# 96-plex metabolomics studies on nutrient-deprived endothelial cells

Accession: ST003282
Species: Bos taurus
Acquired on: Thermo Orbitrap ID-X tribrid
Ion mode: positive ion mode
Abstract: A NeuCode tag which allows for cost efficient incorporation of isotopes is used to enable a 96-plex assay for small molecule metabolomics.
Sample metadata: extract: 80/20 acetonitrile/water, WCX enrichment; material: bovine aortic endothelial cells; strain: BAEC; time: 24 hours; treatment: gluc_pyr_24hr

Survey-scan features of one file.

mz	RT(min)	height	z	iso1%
213.257	7.35	2.3e5	-	-
215.269	7.35	2.1e5	-	-
212.251	7.35	1.9e5	-	-
215.264	7.35	1.8e5	-	-
217.670	7.35	1.8e5	-	-
210.226	7.35	1.4e5	-	-
237.282	7.36	4.8e5	-	-
235.270	7.36	3.8e5	-	-
239.291	7.36	2.4e5	-	-
236.254	7.36	1.4e5	-	-
240.279	7.36	1.2e5	-	-
251.243	7.36	3.4e5	-	-
241.307	7.36	1.4e5	-	-
242.277	7.36	1.1e5	-	-
209.232	7.37	4.2e5	-	-
210.241	7.37	4.1e5	-	-
209.219	7.37	2.4e5	-	-
216.272	7.37	2.3e5	-	-
243.273	7.39	2.0e5	-	-
239.282	7.39	1.5e5	-	-
238.267	7.39	1.3e5	-	-
238.212	7.39	1.1e5	-	-
245.267	7.39	1.4e5	-	-
216.232	7.40	2.6e5	-	-
212.238	7.40	2.5e5	-	-
238.283	7.42	2.3e5	-	-
216.232	7.43	4.3e5	-	-
209.228	7.43	3.8e5	-	-
209.234	7.43	3.7e5	-	-
217.200	7.43	2.2e5	-	-
210.235	7.43	1.8e5	-	-
208.226	7.43	1.8e5	-	-
215.264	7.43	1.6e5	-	-
240.243	7.44	2.2e5	-	-
234.305	7.44	2.1e5	-	-
237.273	7.44	1.6e5	-	-
238.214	7.44	1.3e5	-	-
241.240	7.44	1.2e5	-	-
242.256	7.44	1.2e5	-	-
249.290	7.44	1.7e5	-	-
